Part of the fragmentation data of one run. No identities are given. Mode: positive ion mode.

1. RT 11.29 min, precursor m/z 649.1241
647.4432 -> 100
649.1266 -> 98
89.0580 -> 63
177.1106 -> 49
277.2127 -> 34
233.1936 -> 33
191.1097 -> 32
149.0963 -> 30
321.2465 -> 28
165.0881 -> 26
147.0780 -> 23
178.1180 -> 23
87.0483 -> 19
641.4160 -> 19
150.0632 -> 18
133.0866 -> 18
646.3784 -> 18
581.3667 -> 17

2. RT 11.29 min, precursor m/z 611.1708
371.0989 -> 100
223.0628 -> 75
355.0658 -> 75
285.0088 -> 72
356.0715 -> 44
299.0631 -> 42
609.3640 -> 37
445.1284 -> 35
372.1061 -> 30
225.0413 -> 27
609.4457 -> 26
373.0997 -> 21
286.0195 -> 20
359.0335 -> 19
287.0067 -> 17
226.0278 -> 16
429.0960 -> 16
117.0894 -> 16

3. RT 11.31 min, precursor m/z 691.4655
691.4687 -> 100
133.0861 -> 84
579.3456 -> 50
322.2496 -> 46
303.2335 -> 45
177.1106 -> 39
165.0928 -> 30
675.5734 -> 27
161.1318 -> 26
463.2734 -> 26
688.3621 -> 26
233.1938 -> 25
285.1644 -> 24
350.8509 -> 24
277.2152 -> 24
619.4136 -> 23
149.0881 -> 21
688.0417 -> 21

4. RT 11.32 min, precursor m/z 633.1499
633.1495 -> 100
223.0588 -> 13
224.0647 -> 13
357.0612 -> 12
226.0410 -> 12
299.0684 -> 12
356.0683 -> 11
360.0334 -> 10
371.1038 -> 10
373.0973 -> 10
277.2202 -> 9
269.9828 -> 8
448.1299 -> 8
147.0470 -> 7
149.0403 -> 6
372.0999 -> 6
361.0293 -> 6
410.2010 -> 6

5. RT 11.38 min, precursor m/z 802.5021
802.4989 -> 100
798.5526 -> 14
287.1485 -> 9
463.2543 -> 6
551.3129 -> 6
171.0659 -> 4
243.1219 -> 4
435.2258 -> 4
507.2724 -> 4
227.1262 -> 4
272.1511 -> 3
90.0571 -> 3
221.1445 -> 3
303.1584 -> 3
188.0624 -> 3
419.2476 -> 3
798.3703 -> 3
304.2477 -> 3

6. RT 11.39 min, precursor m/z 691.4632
223.0641 -> 100
418.9924 -> 85
149.0421 -> 68
233.1892 -> 66
507.0901 -> 66
691.4727 -> 57
581.1151 -> 56
505.0704 -> 53
420.0049 -> 52
299.0696 -> 51
491.0528 -> 50
239.0959 -> 49
133.0835 -> 48
344.9876 -> 44
475.0085 -> 44
415.0439 -> 42
89.0545 -> 40
121.0654 -> 39

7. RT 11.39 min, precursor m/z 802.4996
802.5025 -> 100
799.5481 -> 10
798.5438 -> 6
260.1252 -> 5
375.2037 -> 5
729.4056 -> 5
277.2161 -> 4
781.5308 -> 4
199.0896 -> 4
567.3047 -> 4
246.1082 -> 4
303.1497 -> 4
596.3438 -> 4
271.1458 -> 4
165.0881 -> 3
215.0959 -> 3
171.0661 -> 3
567.2734 -> 3

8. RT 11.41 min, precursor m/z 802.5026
802.5001 -> 100
798.5512 -> 12
799.5405 -> 6
781.5304 -> 5
199.0953 -> 5
101.0945 -> 3
185.0735 -> 3
552.3088 -> 3
689.3439 -> 3
184.0791 -> 3
215.0878 -> 3
435.2236 -> 3
729.4229 -> 3
391.1921 -> 3
262.1123 -> 3
127.0337 -> 2
307.1491 -> 2
479.2515 -> 2

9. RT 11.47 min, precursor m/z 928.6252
928.6255 -> 100
233.1930 -> 62
277.2160 -> 48
913.6279 -> 22
353.2156 -> 19
377.1878 -> 18
230.9408 -> 16
757.4653 -> 16
133.0861 -> 15
222.1496 -> 15
656.4246 -> 14
801.4743 -> 13
209.1198 -> 12
625.3960 -> 12
135.0754 -> 11
242.8458 -> 11
284.8160 -> 11
522.3124 -> 11

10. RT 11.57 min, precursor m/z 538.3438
538.3447 -> 100
223.0624 -> 48
225.0441 -> 29
299.0627 -> 22
224.0657 -> 10
226.0458 -> 8
300.0681 -> 8
495.3006 -> 7
227.0356 -> 5
199.0923 -> 4
207.0308 -> 3
301.0569 -> 3
297.0905 -> 3
215.0919 -> 3
496.3012 -> 3
171.0609 -> 2
287.1531 -> 2
324.7421 -> 2

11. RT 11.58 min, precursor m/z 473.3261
361.1928 -> 100
89.0552 -> 66
177.1106 -> 60
133.0839 -> 55
249.0724 -> 54
471.3344 -> 36
121.0661 -> 34
175.0981 -> 33
305.1332 -> 31
233.1884 -> 31
417.2550 -> 27
326.2070 -> 23
209.1192 -> 21
417.0635 -> 20
304.6938 -> 20
173.0382 -> 19
411.2299 -> 19
147.0773 -> 19

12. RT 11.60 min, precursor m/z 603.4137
603.4153 -> 100
177.1114 -> 80
277.2181 -> 67
491.2845 -> 41
233.1888 -> 40
133.0851 -> 37
321.2410 -> 29
601.4622 -> 26
410.7461 -> 23
221.1416 -> 23
447.2623 -> 21
234.1951 -> 19
210.1168 -> 19
222.1404 -> 19
162.9100 -> 18
386.2304 -> 17
526.3233 -> 16
209.1252 -> 15

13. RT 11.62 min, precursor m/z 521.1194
223.0647 -> 100
225.0434 -> 98
299.0632 -> 71
301.0596 -> 45
166.0899 -> 33
207.0377 -> 31
227.0334 -> 31
254.1466 -> 30
455.7621 -> 30
265.1670 -> 29
282.1790 -> 29
281.0511 -> 28
512.3243 -> 27
511.8301 -> 26
233.1900 -> 25
401.8300 -> 22
304.7091 -> 21
509.8616 -> 20

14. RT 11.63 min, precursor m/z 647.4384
647.4450 -> 100
133.0844 -> 62
535.3109 -> 54
277.2163 -> 46
147.0792 -> 43
221.1381 -> 39
321.2369 -> 37
327.2118 -> 31
115.0529 -> 27
279.2279 -> 27
581.3665 -> 26
219.1245 -> 25
121.0610 -> 23
87.0414 -> 22
237.1530 -> 22
323.7327 -> 19
233.1906 -> 19
418.7114 -> 19

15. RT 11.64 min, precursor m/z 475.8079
133.0813 -> 100
408.7573 -> 90
188.1023 -> 81
459.2824 -> 79
467.7972 -> 67
278.2257 -> 62
89.0615 -> 61
177.1158 -> 56
411.7292 -> 48
260.1727 -> 42
147.0752 -> 39
233.1942 -> 36
248.1385 -> 36
254.1433 -> 35
166.0924 -> 33
327.2099 -> 33
260.1394 -> 32
298.6744 -> 32

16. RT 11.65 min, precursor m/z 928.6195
928.6249 -> 100
233.1891 -> 20
757.4645 -> 15
184.8864 -> 11
277.2184 -> 10
757.5087 -> 10
361.2321 -> 9
150.0631 -> 8
924.0727 -> 8
924.9735 -> 7
500.8542 -> 7
363.2568 -> 7
434.2728 -> 7
715.6105 -> 7
911.6275 -> 6
93.0689 -> 6
527.8653 -> 6
886.7792 -> 6

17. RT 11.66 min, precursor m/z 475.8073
459.2786 -> 100
465.3235 -> 86
475.8135 -> 67
467.3029 -> 64
467.7968 -> 63
408.7525 -> 60
283.1829 -> 55
121.0638 -> 51
411.2326 -> 51
277.2165 -> 46
133.0944 -> 44
133.0876 -> 39
468.3023 -> 33
89.0558 -> 32
149.0934 -> 31
411.7292 -> 31
165.0894 -> 29
87.0402 -> 29

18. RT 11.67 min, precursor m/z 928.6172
928.6182 -> 100
277.2140 -> 19
757.4604 -> 14
758.4576 -> 13
911.6033 -> 12
403.8094 -> 9
87.0492 -> 9
89.0564 -> 9
134.0867 -> 9
437.2078 -> 8
145.0584 -> 7
263.0944 -> 7
759.5106 -> 7
165.0808 -> 7
669.3420 -> 7
340.9476 -> 7
924.0579 -> 7
233.1899 -> 6

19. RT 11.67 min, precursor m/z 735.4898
133.0807 -> 100
735.4961 -> 85
669.4069 -> 80
602.8985 -> 61
277.2237 -> 60
177.1143 -> 55
89.0566 -> 48
232.8911 -> 47
590.0673 -> 47
199.1738 -> 40
478.2564 -> 37
138.1311 -> 36
348.7867 -> 36
111.1153 -> 35
263.2321 -> 35
175.0246 -> 33
299.1854 -> 33
448.9043 -> 33

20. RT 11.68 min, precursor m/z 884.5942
884.5939 -> 100
867.5776 -> 9
277.2165 -> 8
133.0853 -> 7
713.4415 -> 6
89.0555 -> 5
177.1089 -> 4
121.0621 -> 4
193.1210 -> 3
869.5902 -> 3
718.9769 -> 3
233.1944 -> 3
133.0626 -> 3
868.5831 -> 2
107.0682 -> 2
221.1408 -> 2
826.4013 -> 2
833.4831 -> 2

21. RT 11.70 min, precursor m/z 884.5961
884.5964 -> 100
713.4473 -> 7
233.1902 -> 7
867.5637 -> 6
277.2264 -> 5
868.5670 -> 5
121.0641 -> 4
89.0574 -> 4
133.0867 -> 3
655.3550 -> 3
177.1132 -> 3
131.0657 -> 3
147.0756 -> 2
88.0463 -> 2
880.6459 -> 2
150.0707 -> 2
119.0497 -> 2
375.2038 -> 2

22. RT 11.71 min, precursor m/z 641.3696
641.3708 -> 100
639.3693 -> 42
254.1440 -> 8
98.9988 -> 6
133.0842 -> 6
589.7319 -> 5
517.3863 -> 5
638.4297 -> 5
145.1171 -> 4
220.9971 -> 4
338.8380 -> 4
639.2735 -> 4
476.9210 -> 4
494.2740 -> 4
290.1450 -> 4
393.2056 -> 4
506.8206 -> 4
639.5018 -> 4

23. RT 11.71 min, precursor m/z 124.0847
124.0863 -> 100
123.0834 -> 10
123.9537 -> 5

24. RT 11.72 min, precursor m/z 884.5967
884.5959 -> 100
233.1885 -> 13
89.0551 -> 12
277.2223 -> 11
867.5720 -> 8
713.4517 -> 7
133.0866 -> 6
714.4637 -> 6
221.1355 -> 5
868.5694 -> 5
869.5717 -> 5
525.2821 -> 4
580.3553 -> 3
311.2999 -> 3
87.0349 -> 3
177.1023 -> 3
403.2384 -> 3
463.2528 -> 3

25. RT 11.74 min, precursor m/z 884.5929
884.5955 -> 100
133.0841 -> 12
89.0543 -> 10
867.5770 -> 10
233.1889 -> 10
713.4444 -> 7
714.4492 -> 7
277.2151 -> 6
713.4907 -> 5
276.1670 -> 5
177.1128 -> 4
147.0895 -> 4
149.0936 -> 4
167.0922 -> 3
239.0757 -> 3
824.4948 -> 3
252.8857 -> 3
147.0629 -> 3

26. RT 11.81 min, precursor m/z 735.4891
735.4979 -> 100
89.0562 -> 74
133.0867 -> 63
669.4252 -> 59
732.4299 -> 50
731.4017 -> 41
529.3220 -> 34
233.1922 -> 33
733.4297 -> 33
175.1311 -> 31
671.4393 -> 29
732.3763 -> 29
277.2151 -> 28
385.0827 -> 28
87.0408 -> 26
255.1660 -> 26
412.7408 -> 26
717.4507 -> 26

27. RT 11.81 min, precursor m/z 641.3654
641.3637 -> 100
639.3696 -> 28
233.1769 -> 16
293.1331 -> 8
388.8121 -> 8
355.0621 -> 7
224.0723 -> 7
363.1546 -> 6
238.1845 -> 5
275.0956 -> 5
184.9920 -> 5
244.0690 -> 5
176.0320 -> 5
393.1729 -> 5
607.3476 -> 5
137.0484 -> 5
299.0579 -> 5
539.2545 -> 4

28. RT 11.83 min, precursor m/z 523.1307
523.1328 -> 100
521.3080 -> 21
133.0855 -> 11
89.0549 -> 10
520.3312 -> 9
225.0546 -> 9
456.2587 -> 7
487.1095 -> 6
227.0386 -> 6
326.2130 -> 5
391.2074 -> 5
436.8468 -> 5
489.1029 -> 5
467.3148 -> 5
107.9647 -> 4
373.1554 -> 4
503.2931 -> 4
453.2901 -> 4

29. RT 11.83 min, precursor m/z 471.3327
359.2059 -> 100
89.0551 -> 90
121.0613 -> 46
165.0906 -> 44
133.0869 -> 39
277.2207 -> 35
408.7537 -> 35
315.1803 -> 32
221.1414 -> 29
367.7646 -> 27
465.3165 -> 27
145.0628 -> 24
254.1430 -> 22
464.8242 -> 22
135.0769 -> 20
140.0661 -> 20
155.1088 -> 20
315.2170 -> 20

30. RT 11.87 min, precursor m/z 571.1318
571.1322 -> 100
559.3787 -> 21
233.1892 -> 17
505.1052 -> 14
277.2148 -> 13
299.0636 -> 13
133.0823 -> 12
543.0995 -> 11
544.1039 -> 10
300.0595 -> 8
569.3267 -> 7
301.0609 -> 7
121.0657 -> 7
507.1086 -> 7
89.0545 -> 6
506.1131 -> 6
506.0898 -> 5
177.1110 -> 5

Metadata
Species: Citrus sinensis
Instrument: maXis 4G
Material: leaf
Extract: ethanol (100%)
Project: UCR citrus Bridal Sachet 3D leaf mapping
